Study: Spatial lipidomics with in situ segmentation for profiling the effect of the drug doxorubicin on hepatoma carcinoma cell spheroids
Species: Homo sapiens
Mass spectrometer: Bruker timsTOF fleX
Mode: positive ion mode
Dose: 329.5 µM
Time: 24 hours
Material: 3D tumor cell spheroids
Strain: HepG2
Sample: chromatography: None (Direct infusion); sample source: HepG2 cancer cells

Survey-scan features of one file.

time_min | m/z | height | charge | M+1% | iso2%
1.06 | 587.921 | 6.1e3 | 1 | 28 | -
1.06 | 375.983 | 5.6e3 | - | - | -
1.07 | 497.982 | 4.4e3 | - | - | -
1.07 | 497.982 | 7.0e3 | - | - | -
1.07 | 723.934 | 4.2e3 | - | - | -
1.08 | 357.973 | 1.0e4 | 1 | 28 | -
1.08 | 274.270 | 6.6e3 | 1 | 16 | -
1.08 | 379.978 | 4.3e3 | - | - | -
1.08 | 247.085 | 4.1e3 | 1 | 17 | -
1.08 | 570.918 | 1.1e4 | - | - | -
1.09 | 433.233 | 1.1e4 | 1 | 35 | -
1.09 | 250.916 | 4.8e3 | - | - | -
1.09 | 245.041 | 3.8e3 | - | - | -
1.09 | 357.973 | 1.0e4 | 1 | 26 | 79
1.09 | 570.918 | 1.0e4 | 1 | 27 | 15
1.09 | 587.921 | 6.2e3 | - | - | -
1.09 | 375.983 | 6.1e3 | 1 | 24 | 10
1.09 | 497.982 | 5.8e3 | 1 | 41 | -
1.09 | 383.949 | 5.7e3 | 1 | 35 | -
1.09 | 723.935 | 4.6e3 | 1 | 38 | 17
1.09 | 379.978 | 3.9e3 | - | - | -
1.09 | 364.976 | 3.8e3 | 1 | 13 | 22
1.09 | 719.939 | 3.8e3 | 1 | 58 | 38
1.10 | 274.270 | 6.9e3 | 1 | 19 | -
1.11 | 357.973 | 1.1e4 | 1 | 25 | 70
1.11 | 570.918 | 1.1e4 | 1 | 27 | 11
1.11 | 433.233 | 8.2e3 | 1 | 30 | -
1.11 | 274.270 | 7.3e3 | 1 | 17 | -
1.11 | 587.921 | 6.0e3 | 1 | 33 | 10
1.11 | 375.983 | 6.0e3 | 1 | 27 | -
1.11 | 497.982 | 5.8e3 | 1 | 44 | 13
1.11 | 245.041 | 4.6e3 | - | - | -
1.11 | 247.084 | 4.5e3 | 1 | 20 | -
1.11 | 379.977 | 4.3e3 | - | - | -
1.11 | 383.949 | 4.2e3 | - | - | -
1.11 | 723.934 | 4.1e3 | 1 | 37 | -
1.12 | 344.965 | 1.3e4 | - | - | -
1.12 | 274.270 | 4.5e3 | - | - | -
1.12 | 245.041 | 4.0e3 | - | - | -
1.14 | 357.972 | 5.9e3 | - | - | -
